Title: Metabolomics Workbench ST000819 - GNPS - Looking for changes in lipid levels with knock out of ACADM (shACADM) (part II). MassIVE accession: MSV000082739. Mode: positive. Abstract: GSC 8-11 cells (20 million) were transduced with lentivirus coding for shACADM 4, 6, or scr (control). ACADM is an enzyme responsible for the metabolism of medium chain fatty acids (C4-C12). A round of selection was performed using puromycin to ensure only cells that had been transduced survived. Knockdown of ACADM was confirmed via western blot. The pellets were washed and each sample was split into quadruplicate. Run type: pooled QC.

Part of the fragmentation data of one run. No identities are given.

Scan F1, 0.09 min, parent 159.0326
masses: [54.989,55.022,56.968,95.087,97.063,98.976,141.003,141.091,159.030]
heights: [12,7,4,6,20,100,4,22,11]

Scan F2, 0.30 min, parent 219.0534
masses: [54.987,98.973,158.991,159.027,203.135]
heights: [5,100,28,34,6]

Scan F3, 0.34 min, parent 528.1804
masses: [128.048,160.037,174.053,261.078,263.112,309.115,353.105,367.082,392.112,510.151]
heights: [5,27,16,13,5,42,100,6,5,7]

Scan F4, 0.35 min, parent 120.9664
masses: [61.066,79.075,79.988,103.111,120.964]
heights: [100,5,12,14,80]

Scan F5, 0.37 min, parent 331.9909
masses: [234.012,249.987,331.992]
heights: [35,100,26]

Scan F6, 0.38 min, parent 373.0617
masses: [112.893,114.893,116.890,192.966,222.988,272.820,274.824,291.090,299.047,373.062]
heights: [6,13,9,10,8,7,12,9,25,100]

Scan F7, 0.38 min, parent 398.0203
masses: [151.951,218.039,234.013,249.985,300.006,300.041,316.018,321.887,323.893,398.021]
heights: [7,14,100,25,23,16,41,7,7,67]

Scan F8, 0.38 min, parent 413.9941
masses: [234.014,249.988,316.021,331.991,413.994]
heights: [41,100,20,23,44]

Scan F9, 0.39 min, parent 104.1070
masses: [58.067,59.073,60.082,104.105]
heights: [17,2,27,100]

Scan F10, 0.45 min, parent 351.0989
masses: [112.895,186.995,209.065,253.136,268.829,268.998,269.125,291.073,291.109,351.100]
heights: [9,4,2,3,5,4,3,3,4,100]

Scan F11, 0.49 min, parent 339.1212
masses: [135.080,147.066,209.056,233.151,257.154,278.953,294.897,322.132,322.198,339.121]
heights: [3,4,6,4,5,11,3,4,4,100]

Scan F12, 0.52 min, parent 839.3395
masses: [425.135,453.165,839.338]
heights: [55,100,12]

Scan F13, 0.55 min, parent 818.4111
masses: [119.086,281.139,387.181,404.208,415.212,432.239,818.410]
heights: [10,6,30,18,100,50,25]

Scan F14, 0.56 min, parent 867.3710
masses: [453.167,454.396,454.883,867.369]
heights: [100,5,18,13]

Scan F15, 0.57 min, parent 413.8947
masses: [88.116,119.091,129.058,133.060,133.069,150.073]
heights: [100,35,32,22,65,86]

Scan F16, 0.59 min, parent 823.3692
masses: [409.162,437.193,453.166,823.361]
heights: [26,100,6,35]

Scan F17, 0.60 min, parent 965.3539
masses: [453.167,551.141,867.367,905.325,965.345]
heights: [100,22,11,6,24]

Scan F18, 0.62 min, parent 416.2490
masses: [119.086,120.090,135.081,136.085]
heights: [100,66,9,5]

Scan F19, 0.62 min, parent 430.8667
masses: [105.071,119.086,133.065,279.120,280.128,297.135,413.188,413.199,414.193,415.216]
heights: [8,11,100,29,10,49,7,7,34,12]

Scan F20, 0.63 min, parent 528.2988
masses: [119.086,135.081,281.138,327.199,394.081,415.211,453.168,454.169,468.132,528.294]
heights: [34,11,10,18,8,100,7,25,20,43]

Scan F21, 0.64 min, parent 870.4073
masses: [453.168,454.171,455.168,456.171]
heights: [23,43,100,82]

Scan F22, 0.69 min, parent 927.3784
masses: [453.166,455.170,513.123,513.180,867.362,927.379]
heights: [24,5,12,100,22,67]

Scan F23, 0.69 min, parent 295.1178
masses: [97.031,105.071,133.065,151.079,162.100,249.226,277.106,277.212,278.133,295.118]
heights: [5,12,100,10,7,6,9,31,9,67]

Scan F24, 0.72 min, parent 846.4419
masses: [119.086,135.081,281.139,415.211,432.238,846.441]
heights: [11,5,12,100,41,14]

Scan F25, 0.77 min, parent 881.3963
masses: [453.167,467.182]
heights: [29,100]

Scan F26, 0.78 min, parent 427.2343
masses: [59.064,367.172,427.236]
heights: [28,2,100]

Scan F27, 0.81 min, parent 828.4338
masses: [119.085,263.127,397.201,414.228,415.212,432.239,460.271,828.428]
heights: [13,18,72,100,44,26,9,48]

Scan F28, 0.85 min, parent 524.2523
masses: [331.131,377.091,387.194,395.102,433.155,451.165,507.229,524.255]
heights: [10,4,7,18,7,100,8,20]

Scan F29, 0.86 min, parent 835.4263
masses: [421.217,437.194,453.168]
heights: [100,70,9]

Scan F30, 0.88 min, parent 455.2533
masses: [59.064,455.253]
heights: [40,100]

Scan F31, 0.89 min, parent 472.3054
masses: [74.099,88.077,88.114,133.063,260.131,303.158,321.170,427.214,437.232,454.263]
heights: [35,13,100,16,15,27,14,11,14,11]

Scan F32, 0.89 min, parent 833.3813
masses: [419.183,421.219,435.161,437.193,833.386]
heights: [100,4,18,52,59]

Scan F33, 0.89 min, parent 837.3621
masses: [423.158,453.168,495.214,837.372]
heights: [44,100,11,25]

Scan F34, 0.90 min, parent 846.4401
masses: [119.085,281.139,415.212,432.238,846.440]
heights: [9,8,100,48,29]

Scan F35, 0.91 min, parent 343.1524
masses: [105.035,163.075,227.049,287.062,326.220]
heights: [20,100,6,7,4]

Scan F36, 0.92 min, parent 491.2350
masses: [59.064,120.094,280.126,322.180,340.190,409.156,431.304,432.214,474.216,491.232]
heights: [16,1,2,2,2,8,3,4,3,100]

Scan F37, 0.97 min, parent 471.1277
masses: [59.065,74.099,88.114,351.126,411.115,411.153,411.174,453.154,454.344,471.134]
heights: [5,5,4,4,8,4,2,4,6,100]

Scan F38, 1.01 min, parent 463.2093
masses: [59.063,120.089,227.022,403.211,418.217,428.232,430.100,433.195,446.229,463.204]
heights: [8,4,5,8,7,4,4,12,10,100]

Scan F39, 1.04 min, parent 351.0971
masses: [133.059,193.064,201.128,277.087,305.190,319.219,333.150,333.237,334.300,351.099]
heights: [2,2,3,7,1,8,1,2,2,100]

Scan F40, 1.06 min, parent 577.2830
masses: [59.062,361.273,419.186,542.288,560.296]
heights: [9,100,6,10,52]

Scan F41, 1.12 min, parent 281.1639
masses: [57.074,95.087,135.080,149.023,150.026,151.028,207.093,263.240,281.167]
heights: [9,4,5,52,80,100,16,6,55]

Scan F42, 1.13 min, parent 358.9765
masses: [88.021,116.052,173.140,211.963,298.952,299.167,301.140,342.094,342.118,358.979]
heights: [3,16,2,7,3,2,6,13,2,100]

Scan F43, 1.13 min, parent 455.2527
masses: [59.063,119.086,314.245,455.251]
heights: [51,5,6,100]

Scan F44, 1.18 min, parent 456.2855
masses: [59.063,88.114,98.094,119.083,156.138,239.152,396.243,397.195,397.213,456.286]
heights: [3,3,2,1,13,1,1,2,1,100]

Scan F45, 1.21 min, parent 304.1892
masses: [107.049,111.118,113.059,135.080,175.012,193.123,269.206,287.158,287.222,304.187]
heights: [29,6,30,100,6,22,8,30,8,69]

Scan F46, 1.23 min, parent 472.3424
masses: [119.085,133.066,263.125,455.243,472.342]
heights: [15,2,2,48,100]

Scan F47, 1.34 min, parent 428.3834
masses: [59.064,88.114,249.114,267.162,271.151,285.171,327.181,411.198,411.224,428.385]
heights: [35,11,6,72,6,7,17,8,12,100]

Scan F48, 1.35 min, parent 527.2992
masses: [113.097,219.174,386.268,415.212,469.148,527.298]
heights: [92,4,12,5,7,100]

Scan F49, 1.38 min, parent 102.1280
masses: [58.069,60.048,60.085,61.070,74.099,84.083,102.129]
heights: [10,75,16,3,6,5,100]

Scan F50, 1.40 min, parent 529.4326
masses: [59.064,313.273,340.292,387.287,388.294,409.167,469.149,494.281,512.302,529.431]
heights: [14,24,6,9,55,5,7,8,19,100]

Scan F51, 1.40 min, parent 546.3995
masses: [132.137,133.085,165.090,177.111,184.073,291.232,403.235,529.260,529.372,546.398]
heights: [2,3,2,2,10,5,8,2,32,100]

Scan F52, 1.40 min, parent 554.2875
masses: [184.078,365.305,368.276,371.233,413.271,453.151,496.336,537.339,537.417,554.285]
heights: [4,22,5,10,82,6,17,4,5,100]

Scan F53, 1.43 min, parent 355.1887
masses: [59.063,159.118,199.071,205.123,221.114,243.059,255.133,273.177,337.267,355.189]
heights: [18,41,13,17,17,13,12,56,13,100]

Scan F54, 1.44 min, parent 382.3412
masses: [59.064,88.110,329.264,341.180,347.266,347.286,364.284,365.183,365.288,382.342]
heights: [24,5,8,5,5,4,11,9,5,100]

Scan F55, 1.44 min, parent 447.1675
masses: [259.012,267.163,268.163,285.170,327.187,335.181,387.206,387.245,391.106,447.169]
heights: [4,64,3,4,36,3,6,4,6,100]

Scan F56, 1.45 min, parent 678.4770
masses: [132.139,133.088,247.206,291.233,335.256,535.316,661.338,661.456,661.493,678.475]
heights: [3,2,2,3,3,1,1,11,1,100]

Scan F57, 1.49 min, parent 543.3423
masses: [59.063,163.110,219.175,425.146,426.357,437.183,456.284,483.113,487.151,543.342]
heights: [9,1,4,2,2,3,16,1,2,100]

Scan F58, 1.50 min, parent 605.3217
masses: [59.064,263.157,389.305,570.318,588.328,605.320]
heights: [6,2,32,2,10,100]

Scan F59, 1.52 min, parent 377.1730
masses: [59.064,133.065,159.116,256.963,309.182,316.991,317.018,342.264,377.168]
heights: [3,4,17,75,8,6,6,4,100]

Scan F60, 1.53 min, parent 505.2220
masses: [59.064,364.294,391.338,444.986,445.189,487.302,488.233,488.326,488.361,505.220]
heights: [33,100,26,5,29,12,5,11,5,96]

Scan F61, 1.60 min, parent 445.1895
masses: [59.065,215.137,223.050,271.206,279.111,297.123,333.056,335.178,389.126,445.186]
heights: [2,2,7,3,4,3,4,4,13,100]

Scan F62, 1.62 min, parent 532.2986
masses: [88.114,391.286,532.302]
heights: [10,100,97]

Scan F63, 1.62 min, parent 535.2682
masses: [59.064,363.165,419.232,435.167,453.188,475.289,476.214,477.225,518.240,535.268]
heights: [18,1,1,3,1,1,2,1,2,100]

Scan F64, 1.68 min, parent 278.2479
masses: [81.073,95.087,98.977,158.013,218.036,218.071,243.208,261.219,261.246,278.249]
heights: [11,11,35,100,17,14,13,35,11,95]

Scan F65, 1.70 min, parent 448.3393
masses: [89.061,133.085,177.111,340.209,348.722,389.263,431.173,431.209,439.819,448.337]
heights: [9,9,8,32,30,21,6,23,9,100]

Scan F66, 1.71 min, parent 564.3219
masses: [88.113,119.087,133.065,228.996,279.124,413.197,435.171,477.222,547.269,564.320]
heights: [26,3,4,2,4,10,8,7,16,100]

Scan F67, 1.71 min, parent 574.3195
masses: [119.086,271.135,289.146,421.203,423.221,539.278,557.290,574.315]
heights: [26,4,5,16,14,4,100,57]

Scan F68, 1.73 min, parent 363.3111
masses: [89.062,133.088,195.121,242.981,251.051,259.031,303.167,328.256,328.296,346.257]
heights: [26,23,100,8,14,8,17,14,12,9]

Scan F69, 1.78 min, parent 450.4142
masses: [88.114,223.058,228.195,229.195,321.039,377.095,433.156,433.217,433.302,450.417]
heights: [57,3,4,7,5,3,42,5,7,100]

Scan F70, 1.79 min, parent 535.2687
masses: [59.063,119.085,120.087,363.172,398.201,435.184,475.306,517.267,518.263,535.269]
heights: [20,9,4,7,3,5,6,4,46,100]

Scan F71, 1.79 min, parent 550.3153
masses: [59.063,119.085,184.073,228.999,237.167,309.123,435.168,437.199,491.232,533.286]
heights: [50,15,100,9,9,6,36,9,19,46]

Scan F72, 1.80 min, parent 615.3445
masses: [89.061,133.085,134.089,177.112,178.115,221.138,415.255,416.257,598.457,615.348]
heights: [14,36,8,15,5,5,64,100,18,44]

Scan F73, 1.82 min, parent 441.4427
masses: [59.065,88.078,88.114,336.328,423.332,423.391,424.384,441.439]
heights: [6,13,100,16,6,6,5,98]

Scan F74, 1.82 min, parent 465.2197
masses: [119.085,197.073,220.126,235.148,237.162,259.008,281.110,313.135,331.145,465.216]
heights: [11,12,33,100,21,12,13,14,51,37]

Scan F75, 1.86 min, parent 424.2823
masses: [89.061,133.086,155.009,239.148,253.252,407.253,407.335,424.282]
heights: [7,10,37,42,11,100,42,41]

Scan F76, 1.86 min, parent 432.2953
masses: [119.086,135.080,228.196,281.138,415.210]
heights: [42,17,10,11,100]

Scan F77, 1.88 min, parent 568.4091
masses: [184.073,492.343,510.355,568.409]
heights: [11,7,100,16]

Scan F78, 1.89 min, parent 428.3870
masses: [59.063,74.097,88.114,271.153,309.280,375.323,411.258,411.300,411.317,428.381]
heights: [26,3,2,3,10,2,2,2,4,100]

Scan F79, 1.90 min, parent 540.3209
masses: [104.111,376.313,473.277,482.357,505.280,523.294,523.380,532.332,532.357,540.320]
heights: [10,4,6,100,5,11,9,21,6,44]

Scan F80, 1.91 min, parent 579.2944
masses: [59.063,88.113,89.118,229.004,259.010,458.203,465.176,548.309,549.304,579.295]
heights: [8,8,2,2,2,2,5,2,2,100]

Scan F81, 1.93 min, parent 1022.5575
masses: [473.265,532.337,1022.558]
heights: [5,100,29]

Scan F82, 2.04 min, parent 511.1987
masses: [104.108,105.111,125.000,184.073,185.077,328.293,455.135,493.348,511.198]
heights: [8,2,2,38,11,2,48,21,100]

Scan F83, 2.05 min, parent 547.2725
masses: [59.064,547.269]
heights: [16,100]

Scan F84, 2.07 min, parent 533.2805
masses: [119.086,120.089,133.063,134.068,237.164,308.123,413.186,473.264,474.267,533.282]
heights: [26,13,5,3,3,3,4,3,5,100]

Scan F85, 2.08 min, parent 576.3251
masses: [88.114,119.086,133.065,263.128,307.118,397.202,411.179,531.274,576.324]
heights: [39,19,4,8,3,8,4,47,100]

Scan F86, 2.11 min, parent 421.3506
masses: [88.115,89.062,133.087,177.114,239.149,361.219,386.346,404.277,404.292,421.351]
heights: [7,14,25,7,100,21,10,6,7,94]

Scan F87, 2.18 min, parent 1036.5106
masses: [531.272,548.298,1036.509]
heights: [100,44,56]

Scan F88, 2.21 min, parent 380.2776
masses: [81.020,193.143,221.175,222.146,238.141,250.177,266.172,334.271,378.263,380.277]
heights: [8,45,15,61,21,19,7,19,17,100]

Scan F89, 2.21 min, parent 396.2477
masses: [295.195,355.216,396.252]
heights: [100,16,17]

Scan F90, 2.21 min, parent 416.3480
masses: [59.064,295.195,296.198,314.206,343.128,355.214,356.219,399.256,416.348]
heights: [51,20,64,4,4,3,18,5,100]

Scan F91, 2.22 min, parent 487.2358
masses: [217.097,219.055,235.108,281.072,295.199,353.129,356.285,427.196,444.249,487.233]
heights: [9,2,20,13,2,4,4,3,3,100]

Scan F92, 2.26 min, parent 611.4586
masses: [295.194,313.207,355.218,395.316,524.365,551.434,611.461]
heights: [92,5,9,8,6,100,26]

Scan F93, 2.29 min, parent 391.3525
masses: [59.064,149.023,167.032,279.158,391.349]
heights: [7,100,14,5,20]

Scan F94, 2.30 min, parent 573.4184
masses: [256.963,317.181,453.183,469.133,513.107,513.151,513.186,513.222,524.341,528.339]
heights: [7,12,100,12,6,10,5,20,6,10]

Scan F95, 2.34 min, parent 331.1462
masses: [91.055,149.022,205.101,220.124,225.065,235.146,236.118,251.143,314.147,331.145]
heights: [6,5,6,73,6,66,12,9,10,100]

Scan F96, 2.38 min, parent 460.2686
masses: [102.128,103.090,119.087,135.079,281.134,415.214,425.327,443.220,443.327,460.270]
heights: [7,7,30,11,6,37,10,3,4,100]

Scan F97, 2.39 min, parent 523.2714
masses: [59.063,59.087,88.116,235.147,327.199,380.107,401.926,403.216,463.215,523.272]
heights: [10,2,2,6,3,2,2,12,3,100]

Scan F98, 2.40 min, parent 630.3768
masses: [100.114,119.085,133.066,133.086,263.122,397.201,531.272,613.415,613.484,630.378]
heights: [7,9,4,3,2,8,29,2,9,100]

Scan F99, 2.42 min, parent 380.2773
masses: [81.019,94.028,164.103,178.121,192.135,193.144,222.146,238.143,334.273,380.276]
heights: [13,9,9,11,10,87,100,23,25,89]

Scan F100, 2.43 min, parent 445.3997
masses: [88.078,88.114,445.396]
heights: [12,96,100]
